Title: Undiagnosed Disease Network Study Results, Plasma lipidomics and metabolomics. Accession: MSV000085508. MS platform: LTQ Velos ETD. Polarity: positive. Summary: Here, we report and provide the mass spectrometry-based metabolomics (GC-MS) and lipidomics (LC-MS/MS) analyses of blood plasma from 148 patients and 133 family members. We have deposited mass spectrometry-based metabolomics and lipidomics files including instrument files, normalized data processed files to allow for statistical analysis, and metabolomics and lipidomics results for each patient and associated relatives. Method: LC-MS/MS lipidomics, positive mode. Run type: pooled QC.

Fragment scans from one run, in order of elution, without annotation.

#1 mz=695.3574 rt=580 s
intense: m/z 637.431, 677.478
moderate: m/z 415.349, 457.241, 610.231, 611.774, 613.292, 621.777, 635.415, 639.428

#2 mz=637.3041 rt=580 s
intense: m/z 393.098, 581.275
moderate: m/z 337.039, 413.083, 469.110, 525.212
faint: m/z 363.160, 449.165

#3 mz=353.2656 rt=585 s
intense: m/z 266.252, 335.369
moderate: m/z 151.184, 191.231, 243.265, 271.075, 309.299, 321.376, 325.400, 336.257

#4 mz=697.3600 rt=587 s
intense: m/z 637.299, 638.286
moderate: m/z 612.110, 615.390, 639.380, 679.555, 680.440
faint: m/z 613.057, 625.922, 640.148

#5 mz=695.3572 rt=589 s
intense: m/z 635.328, 637.433
moderate: m/z 567.530, 575.553, 597.490, 610.244, 613.066, 613.859, 677.584, 678.613

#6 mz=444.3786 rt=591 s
intense: m/z 359.020, 426.343, 427.330, 444.376
moderate: m/z 285.221, 286.360, 362.903, 383.846, 386.338, 425.517

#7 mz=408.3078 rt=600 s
intense: m/z 221.136, 250.151, 266.222, 362.263
moderate: m/z 220.162, 222.258, 249.148, 326.868, 334.221, 390.438

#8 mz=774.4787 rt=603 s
intense: m/z 689.203, 692.770, 714.506, 716.268, 756.437
moderate: m/z 690.126, 693.605, 713.825, 742.450, 757.416

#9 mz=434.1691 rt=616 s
intense: m/z 385.137
moderate: m/z 237.089, 416.498, 417.176
faint: m/z 311.314, 374.308, 384.097, 405.447, 415.439

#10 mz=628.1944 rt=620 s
intense: m/z 223.077, 355.240, 371.113, 543.231, 546.501, 568.551, 609.635, 610.556, 611.606
moderate: m/z 545.634

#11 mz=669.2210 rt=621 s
intense: m/z 651.565
moderate: m/z 463.332, 571.475, 584.389, 587.189, 609.353, 611.331, 613.278, 637.445, 650.767

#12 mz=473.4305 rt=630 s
intense: m/z 173.107, 228.212, 244.100, 286.261, 417.202, 418.252, 455.399
moderate: m/z 198.203, 314.383, 315.359

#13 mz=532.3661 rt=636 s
intense: m/z 128.953, 129.037, 258.748, 371.158, 414.345, 421.709, 473.299, 513.433
moderate: m/z 228.124, 351.157

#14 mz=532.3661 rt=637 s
intense: m/z 514.369, 515.330
moderate: m/z 446.995, 447.950, 450.916, 473.397, 474.194, 495.473, 496.418, 513.436

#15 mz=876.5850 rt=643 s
intense: m/z 577.547, 794.808, 817.537, 858.640
moderate: m/z 603.599, 781.020, 791.696, 816.495, 818.942, 859.767

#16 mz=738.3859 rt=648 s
intense: m/z 548.266
faint: m/z 184.152, 229.173, 302.376, 455.382, 678.589, 679.568, 680.670, 720.604, 721.561

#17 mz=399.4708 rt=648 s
intense: m/z 299.111, 358.415
moderate: m/z 199.078, 296.336, 311.276, 376.348, 381.221
faint: m/z 255.209, 301.220, 353.326

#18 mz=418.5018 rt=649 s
intense: m/z 358.445, 376.456
moderate: m/z 377.459
faint: m/z 98.975

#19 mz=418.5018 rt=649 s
intense: m/z 376.366
moderate: m/z 377.449, 401.397
faint: m/z 209.093, 275.262, 321.290, 361.361, 362.164, 382.671, 400.261

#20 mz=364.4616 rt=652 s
intense: m/z 290.241, 329.182, 336.309, 346.399, 347.240
moderate: m/z 269.217, 271.273, 304.164, 308.217, 318.188

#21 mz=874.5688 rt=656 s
intense: m/z 789.207, 790.120, 792.225, 793.119, 816.511, 856.672, 857.605
moderate: m/z 568.758, 601.463, 815.454

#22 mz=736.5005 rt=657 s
intense: m/z 651.196, 652.157, 678.151
moderate: m/z 429.091, 569.249, 593.230, 654.313, 655.337, 718.539, 719.392

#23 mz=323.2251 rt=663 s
intense: m/z 305.249
moderate: m/z 223.271, 235.141, 263.255, 265.147, 281.200, 306.253
faint: m/z 171.209, 197.227, 290.280

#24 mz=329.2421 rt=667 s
intense: m/z 247.059, 252.997, 269.183, 311.213, 312.275
moderate: m/z 187.193, 237.192, 242.247, 251.016, 255.133

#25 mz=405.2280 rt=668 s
intense: m/z 320.048, 387.350
moderate: m/z 307.327, 321.072, 323.252, 324.104, 345.063, 347.088, 369.445, 388.251

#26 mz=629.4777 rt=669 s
intense: m/z 573.311, 629.479
moderate: m/z 128.953, 164.921, 487.229, 547.158
faint: m/z 187.869, 247.242, 258.215, 571.377

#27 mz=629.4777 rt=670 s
intense: m/z 573.350, 629.487
moderate: m/z 545.157, 547.129, 548.281, 569.176, 571.363, 574.342, 611.569, 612.544

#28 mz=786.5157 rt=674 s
intense: m/z 184.087, 701.499, 727.536
moderate: m/z 546.380, 704.267, 705.059, 725.902, 726.579, 728.591, 768.516

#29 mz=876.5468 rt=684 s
intense: m/z 756.480, 791.441
moderate: m/z 525.277, 577.635, 603.659, 794.426, 816.388, 818.454, 858.458, 859.754

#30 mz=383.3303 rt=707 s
intense: m/z 365.407
moderate: m/z 157.099, 163.165, 295.305, 323.236, 351.395, 366.348
faint: m/z 239.199, 327.128, 355.348

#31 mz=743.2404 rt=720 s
intense: m/z 184.073
moderate: m/z 128.954, 164.920, 625.421, 660.390, 661.401
faint: m/z 319.051, 339.304, 660.047, 739.001

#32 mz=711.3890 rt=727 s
intense: m/z 626.421
moderate: m/z 128.953, 625.417
faint: m/z 374.796, 454.289, 457.223, 585.747, 626.315, 653.338, 685.901

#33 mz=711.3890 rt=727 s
intense: m/z 626.515, 653.345
moderate: m/z 625.372, 629.375, 651.263, 693.653
faint: m/z 454.333, 457.309, 459.362, 694.520

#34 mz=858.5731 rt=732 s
intense: m/z 773.283, 776.748, 777.500, 798.567, 800.447, 840.581
moderate: m/z 774.300, 799.530, 801.387, 841.570

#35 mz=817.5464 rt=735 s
intense: m/z 576.260, 632.268
moderate: m/z 688.400, 732.494, 735.333, 759.408
faint: m/z 219.235, 757.245, 799.661, 800.673

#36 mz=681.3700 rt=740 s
intense: m/z 621.268, 622.310
moderate: m/z 561.410, 566.456, 596.063, 599.262, 623.125, 623.758, 673.108
faint: m/z 663.646

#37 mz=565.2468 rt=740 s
intense: m/z 104.107
moderate: m/z 184.073, 223.052, 279.114, 453.123, 509.185
faint: m/z 215.143, 271.205, 335.177, 565.247

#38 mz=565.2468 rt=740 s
intense: m/z 509.221
moderate: m/z 271.220, 335.150
faint: m/z 159.201, 215.167, 241.197, 243.290, 279.124, 453.159, 547.684

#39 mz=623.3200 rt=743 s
intense: m/z 623.317
moderate: m/z 433.154, 434.158, 435.159
faint: m/z 147.117, 244.997, 295.109, 343.221, 377.091, 378.095

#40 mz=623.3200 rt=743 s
intense: m/z 567.293
moderate: m/z 336.213, 433.179, 434.172, 510.263, 511.242, 566.378
faint: m/z 272.203, 273.209, 337.225

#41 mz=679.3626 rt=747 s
intense: m/z 595.148, 597.159, 619.302, 620.589, 621.464, 661.524, 662.525
moderate: m/z 184.183, 462.092, 654.096

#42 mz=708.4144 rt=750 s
intense: m/z 621.347, 623.565
moderate: m/z 622.855, 626.461, 627.228, 648.401, 649.496, 651.377, 690.651, 691.576

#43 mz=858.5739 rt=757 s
intense: m/z 720.586
moderate: m/z 773.265, 774.267, 776.457, 777.233, 798.478, 800.599, 840.560
faint: m/z 775.313, 808.469

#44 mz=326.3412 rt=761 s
intense: m/z 326.345
moderate: m/z 308.284, 309.273
faint: m/z 183.178, 185.240, 239.276, 242.160, 245.068, 250.865, 269.204

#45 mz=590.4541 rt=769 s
intense: m/z 505.150, 572.802, 573.561
moderate: m/z 184.171, 503.615, 509.102, 530.924, 532.261, 554.472, 571.832

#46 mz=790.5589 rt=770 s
intense: m/z 772.586
moderate: m/z 184.071, 754.656, 756.607
faint: m/z 650.584, 705.321, 730.459, 732.498, 733.549, 790.551

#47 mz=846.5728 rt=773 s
intense: m/z 773.456, 829.541
moderate: m/z 717.310, 761.504, 765.136, 801.685, 828.887
faint: m/z 219.156, 661.388, 786.723

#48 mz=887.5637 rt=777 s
intense: m/z 785.540
moderate: m/z 801.521, 802.396, 828.627, 829.531
faint: m/z 588.215, 803.315, 805.349, 827.373, 869.352

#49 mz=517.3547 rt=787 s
intense: m/z 499.463
moderate: m/z 431.943, 433.031, 435.065, 457.123, 481.403
faint: m/z 435.911, 459.184, 467.522, 472.957

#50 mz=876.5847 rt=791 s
intense: m/z 577.613, 791.373, 794.838, 818.913, 834.542, 858.416, 859.611
moderate: m/z 731.492, 817.658, 845.498

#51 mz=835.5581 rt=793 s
intense: m/z 219.174, 308.124, 364.187
moderate: m/z 336.191
faint: m/z 128.954, 163.111, 184.073, 198.973, 252.062, 262.121

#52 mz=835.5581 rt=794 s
intense: m/z 364.153, 526.135, 582.200, 688.166
moderate: m/z 219.221, 308.047, 744.400, 750.313, 753.377, 776.490

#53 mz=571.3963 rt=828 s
intense: m/z 486.200, 487.163, 488.940, 513.227, 553.516, 554.463, 563.054
moderate: m/z 496.783, 511.117, 552.730

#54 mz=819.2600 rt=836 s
intense: m/z 283.019
moderate: m/z 284.022, 285.023, 536.477, 537.475
faint: m/z 184.074, 483.301, 494.152, 535.468, 779.482

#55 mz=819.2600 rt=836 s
intense: m/z 283.025
moderate: m/z 284.106, 285.052, 537.513, 558.627, 559.536, 761.667
faint: m/z 536.535, 734.246, 760.874

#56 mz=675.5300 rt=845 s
intense: m/z 184.066
moderate: m/z 185.057, 186.069, 657.583, 675.533
faint: m/z 338.393, 589.912, 615.625, 617.363, 658.450

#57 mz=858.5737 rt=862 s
intense: m/z 713.488, 773.149, 777.127, 798.596, 799.490, 800.482, 840.585
moderate: m/z 518.358, 774.144, 841.440

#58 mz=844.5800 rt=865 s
intense: m/z 759.313, 786.723
moderate: m/z 549.410, 617.110, 626.435, 724.545, 762.275, 785.219, 822.554, 826.638

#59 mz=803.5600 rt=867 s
intense: m/z 219.127, 220.140, 786.316
moderate: m/z 221.144
faint: m/z 203.166, 204.089, 561.274, 729.523, 730.407, 784.741

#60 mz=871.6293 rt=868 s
intense: m/z 219.104, 786.312
moderate: m/z 784.577, 787.242, 789.339, 790.392, 811.451, 812.512, 813.203, 853.507

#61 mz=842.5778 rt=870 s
intense: m/z 629.442, 704.948, 757.436, 760.972, 783.678, 824.599
moderate: m/z 586.944, 756.409, 796.783

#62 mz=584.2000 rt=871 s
intense: m/z 237.079, 239.076
moderate: m/z 238.080
faint: m/z 163.061, 311.097, 312.099, 313.096

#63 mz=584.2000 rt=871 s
intense: m/z 535.065
moderate: m/z 237.051, 239.031
faint: m/z 238.021, 311.099, 313.093, 371.126, 372.053, 373.051, 533.632

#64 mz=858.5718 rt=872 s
intense: m/z 773.451, 776.201, 798.693, 799.634, 814.786, 840.450
moderate: m/z 777.304, 800.692, 801.570, 808.472

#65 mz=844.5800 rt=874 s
intense: m/z 502.595, 520.507, 724.547, 759.180, 785.613, 786.817
moderate: m/z 183.966, 264.328, 762.314, 826.654

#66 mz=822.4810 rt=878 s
intense: m/z 184.073, 604.335, 766.439
moderate: m/z 257.151, 370.173, 386.169, 548.275
faint: m/z 152.007, 219.174, 588.344

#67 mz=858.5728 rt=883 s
intense: m/z 773.366, 776.093, 798.446, 799.476, 800.436, 840.576
moderate: m/z 777.173, 814.236, 822.384, 826.768

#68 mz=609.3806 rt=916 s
intense: m/z 419.278, 475.320, 548.909, 551.390, 590.526, 591.450, 592.345
moderate: m/z 403.161, 550.031, 573.469

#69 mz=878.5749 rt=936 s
intense: m/z 287.063
moderate: m/z 618.620, 793.445, 819.554, 820.491, 860.938
faint: m/z 739.792, 796.300, 818.606, 847.699

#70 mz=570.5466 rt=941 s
intense: m/z 225.141, 272.264
moderate: m/z 254.268, 328.322, 496.487
faint: m/z 123.082, 135.081, 137.108, 149.076, 514.553

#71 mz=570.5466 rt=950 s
intense: m/z 272.252, 570.552
moderate: m/z 225.159, 254.244, 328.297, 514.289
faint: m/z 135.029, 137.080, 271.318, 496.457

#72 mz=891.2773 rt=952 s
intense: m/z 609.566, 631.618
moderate: m/z 283.106, 302.958, 545.183, 592.347, 816.594, 817.463, 872.752, 873.621

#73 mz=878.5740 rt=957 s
intense: m/z 775.442, 819.498, 821.444
moderate: m/z 697.770, 774.398, 793.644, 796.402, 818.348, 834.298, 842.601

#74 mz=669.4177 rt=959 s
intense: m/z 611.387, 651.642
moderate: m/z 181.172, 610.341, 612.023, 633.177, 652.635
faint: m/z 247.101, 482.367, 650.727

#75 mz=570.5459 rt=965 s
intense: m/z 225.245, 272.333
moderate: m/z 254.295, 328.296, 496.562
faint: m/z 121.078, 123.108, 135.175, 137.119, 207.155

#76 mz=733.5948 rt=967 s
intense: m/z 184.048, 715.574
faint: m/z 477.453, 503.467, 523.205, 592.528, 607.063, 639.665, 675.540, 716.583

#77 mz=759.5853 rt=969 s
intense: m/z 184.143, 570.669, 701.719
moderate: m/z 574.648, 618.726, 697.614, 699.734, 700.585, 741.891, 742.644

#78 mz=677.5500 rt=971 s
intense: m/z 184.073
moderate: m/z 185.077, 186.078
faint: m/z 125.000

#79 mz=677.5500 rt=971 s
intense: m/z 184.036
moderate: m/z 185.036, 186.038, 659.525

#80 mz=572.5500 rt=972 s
intense: m/z 225.249, 272.323, 273.339
moderate: m/z 135.104, 226.243, 274.345, 328.362, 329.358, 497.566
faint: m/z 136.090

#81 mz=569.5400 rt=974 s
intense: m/z 225.167, 272.268
moderate: m/z 254.268, 328.299, 496.522
faint: m/z 121.051, 123.084, 135.074, 137.072, 149.095

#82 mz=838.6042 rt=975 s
intense: m/z 802.433
moderate: m/z 780.573
faint: m/z 184.040, 697.609, 698.681, 756.440, 778.973, 779.617, 803.401, 806.617

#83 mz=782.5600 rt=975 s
intense: m/z 184.061
moderate: m/z 185.055, 697.607
faint: m/z 186.056, 464.251, 465.284, 627.602, 723.573, 725.559, 726.599

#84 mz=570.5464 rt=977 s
intense: m/z 570.544
moderate: m/z 225.125, 272.250
faint: m/z 135.065, 137.047, 226.168, 254.251, 273.213, 328.296, 496.471

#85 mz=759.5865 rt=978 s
intense: m/z 184.005, 281.082, 635.446, 700.381, 701.505, 741.670
moderate: m/z 185.063, 503.127, 674.276, 715.699

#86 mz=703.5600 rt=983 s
intense: m/z 184.090
moderate: m/z 185.033, 685.630
faint: m/z 186.074, 684.640

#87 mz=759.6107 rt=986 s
intense: m/z 184.090, 576.465, 700.507
moderate: m/z 503.762, 574.620, 620.785, 701.506, 715.622, 723.712, 741.669

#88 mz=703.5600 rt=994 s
intense: m/z 184.056
moderate: m/z 185.056, 186.089, 685.607
faint: m/z 684.692

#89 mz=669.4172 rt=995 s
intense: m/z 611.441
faint: m/z 543.517, 545.452, 575.372, 581.607, 609.572, 626.859, 633.615, 650.868, 651.620

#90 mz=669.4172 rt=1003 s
intense: m/z 611.416
moderate: m/z 272.931, 311.298, 396.290, 584.329, 638.881, 651.529, 655.217
faint: m/z 343.314, 627.129

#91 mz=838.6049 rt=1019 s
intense: m/z 146.982, 570.457, 694.450
moderate: m/z 184.073, 548.476, 569.455, 753.524
faint: m/z 147.985, 547.472, 693.449

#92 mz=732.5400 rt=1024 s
intense: m/z 184.009
moderate: m/z 184.989, 185.988
faint: m/z 591.451, 714.691

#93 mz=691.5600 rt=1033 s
intense: m/z 184.073
moderate: m/z 185.077, 186.078
faint: m/z 125.000

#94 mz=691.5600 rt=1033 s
intense: m/z 184.036
moderate: m/z 185.039, 186.052, 673.570
faint: m/z 672.638

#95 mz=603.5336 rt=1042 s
intense: m/z 263.191, 319.233
moderate: m/z 149.079, 163.109, 175.093, 245.187, 249.272, 265.238, 267.188, 529.481

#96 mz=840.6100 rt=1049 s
intense: m/z 782.569
moderate: m/z 184.029, 603.595, 780.789, 781.555, 802.569
faint: m/z 597.497, 627.456, 657.485, 803.546

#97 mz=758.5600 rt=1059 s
intense: m/z 184.063
moderate: m/z 185.083, 186.064

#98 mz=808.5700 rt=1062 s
intense: m/z 184.087
moderate: m/z 185.048, 748.580
faint: m/z 186.038, 525.338, 623.662, 624.633, 747.604, 749.644

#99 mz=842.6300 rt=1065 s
intense: m/z 784.580, 804.516
moderate: m/z 783.461, 805.622
faint: m/z 518.310, 659.498, 771.589, 782.609, 803.702, 828.692

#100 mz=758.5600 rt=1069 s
intense: m/z 184.107
moderate: m/z 185.096, 186.061
faint: m/z 758.557
